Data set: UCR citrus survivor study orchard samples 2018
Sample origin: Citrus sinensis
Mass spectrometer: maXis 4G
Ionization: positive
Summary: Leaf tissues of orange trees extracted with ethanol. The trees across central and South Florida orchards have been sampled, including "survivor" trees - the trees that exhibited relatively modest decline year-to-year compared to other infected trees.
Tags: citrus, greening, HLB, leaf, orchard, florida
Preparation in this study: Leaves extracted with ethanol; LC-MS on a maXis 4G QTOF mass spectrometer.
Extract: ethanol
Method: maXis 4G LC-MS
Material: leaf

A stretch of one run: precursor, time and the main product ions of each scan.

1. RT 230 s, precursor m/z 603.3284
S >50%	345.2407,349.1456
M 10-50%	81.0311,125.0567,183.0988,207.0674,243.1736,281.0788,327.1583,346.2416

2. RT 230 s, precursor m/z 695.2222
S >50%	389.1221
M 10-50%	177.0569,207.0676,273.1489,313.0686,328.1567,331.0825,356.0865,390.1259,695.2205

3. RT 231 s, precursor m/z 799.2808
S >50%	137.0593,163.0738,167.0707,207.0655,281.0794,337.1028,355.1201
M 10-50%	147.0435,177.0638,201.0516

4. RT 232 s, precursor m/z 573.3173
S >50%	345.2379,349.1390
M 10-50%	81.0275,125.0559,243.1712,251.1256,327.1625,346.2423
W <10%	95.0863,177.0552

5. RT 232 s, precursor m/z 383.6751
S >50%	383.6763
M 10-50%	374.6701
W <10%	107.0460,207.0647,304.1311,313.1377,360.6744,368.6710,369.6777,375.1752

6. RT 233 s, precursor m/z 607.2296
S >50%	349.1413
M 10-50%	345.2443,350.1435,356.1190,383.6744
W <10%	159.0273,191.0725,281.0873,301.0667,346.2450

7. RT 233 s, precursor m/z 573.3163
S >50%	243.1725,345.2395,349.1397
M 10-50%	81.0305,125.0569,228.0976,327.1606,346.2461,350.1451,383.6782

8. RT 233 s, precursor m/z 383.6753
S >50%	383.6751
M 10-50%	374.6699
W <10%	107.0485,313.1370,354.6715,360.6704,361.1738,368.6708,369.1727,375.1711

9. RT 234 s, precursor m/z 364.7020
S >50%	86.0954
M 10-50%	136.0744,242.1115,339.1631
W <10%	87.1000,126.0563,185.0932,188.1062,224.1028,308.1319

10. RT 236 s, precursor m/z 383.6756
S >50%	383.6758
M 10-50%	313.1436
W <10%	107.0497,130.0630,131.0650,229.0862,257.0791,368.6674,369.6772,374.6744

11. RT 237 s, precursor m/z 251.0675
S >50%	251.0673
W <10%	121.1022,123.0765,206.1492,235.0860

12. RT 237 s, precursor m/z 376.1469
S >50%	376.1478
M 10-50%	130.0637
W <10%	170.0599,266.0865,318.1190,322.1100,334.0852,343.0777,357.1061,363.1447

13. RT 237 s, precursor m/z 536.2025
S >50%	536.2026
M 10-50%	177.0542,244.0594,259.0972,272.0539,281.0789,448.1031
W <10%	273.0617,376.1470,376.6542

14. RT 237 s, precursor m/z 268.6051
S >50%	177.0558,244.0605
M 10-50%	145.0284,175.0331,181.1197,192.0624,201.0424,214.0558,245.0683,266.0746

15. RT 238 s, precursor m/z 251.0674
S >50%	251.0673
W <10%	120.0899,121.0585,124.0175,161.0570,181.0872,182.0134,183.0585,208.0579,227.9976

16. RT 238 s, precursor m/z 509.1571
S >50%	251.0676,281.0781
M 10-50%	165.0906,252.0713,269.0779,282.0812,299.0871
W <10%	300.0903,311.2945,507.2230

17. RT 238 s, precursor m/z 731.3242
S >50%	376.1433,713.3359,728.4008,729.3979,731.3240
M 10-50%	375.1756,474.2343,523.2991,707.3220,714.3362

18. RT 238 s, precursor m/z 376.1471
S >50%	376.1457
M 10-50%	130.0657
W <10%	151.0759,165.0319,170.0611,220.0426,228.0644,229.0814,312.1182,357.1424

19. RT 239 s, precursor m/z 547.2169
S >50%	195.1157,405.1653,433.1691,451.1818,547.2198
M 10-50%	177.0548,183.1160,209.1110,309.1115,413.1926

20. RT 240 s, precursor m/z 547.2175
S >50%	413.1971,423.1837,469.1858,487.1955,547.2188
M 10-50%	249.1266,317.1523,353.1732,445.1807,446.1907

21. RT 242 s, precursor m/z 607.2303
S >50%	349.1407
M 10-50%	229.0877,281.0706,346.2409,350.1446,381.0945
W <10%	244.1774,366.0728,382.0990,386.1118

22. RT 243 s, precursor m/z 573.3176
S >50%	345.2412,349.1414
M 10-50%	81.0296,125.0521,243.1708,327.1562,346.2410,350.1454,571.1811
W <10%	379.0694

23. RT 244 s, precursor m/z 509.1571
S >50%	281.0778
M 10-50%	251.0660,282.0809,299.0885,507.2193
W <10%	165.0904,252.0777,267.1010,269.0770,289.0495

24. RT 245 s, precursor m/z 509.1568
S >50%	251.0682,281.0775
M 10-50%	269.0770,282.0834,299.0914,507.2178
W <10%	229.0815,252.0682,270.0879,300.0900

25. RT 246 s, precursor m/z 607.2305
S >50%	349.1404
M 10-50%	81.0299,346.2490,350.1439,351.0833
W <10%	244.1742,281.0816,301.0745,345.2384,605.1935

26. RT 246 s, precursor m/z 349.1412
S >50%	349.1422
W <10%	118.0037,123.0391,173.9834,200.0578,202.1152,213.0921,249.0977,269.0209,314.9802

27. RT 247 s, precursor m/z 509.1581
S >50%	281.0786
M 10-50%	251.0678,282.0855,299.0869
W <10%	165.0914,185.1145,229.0875,252.0724,269.0744,507.2215

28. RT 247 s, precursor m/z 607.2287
S >50%	349.1422
M 10-50%	244.1711,345.2368,346.2448,350.1409
W <10%	81.0304,207.0620,347.2442,351.0883,351.1463

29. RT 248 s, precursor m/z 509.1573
S >50%	251.0663,281.0795
M 10-50%	252.0696,282.0813,299.0893,300.0925
W <10%	165.0929,269.0835,284.0889,507.2193

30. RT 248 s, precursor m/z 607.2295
S >50%	349.1411
M 10-50%	281.0763,345.2382,350.1457,381.0971
W <10%	125.0544,207.0663,229.0858,243.1704,359.1118
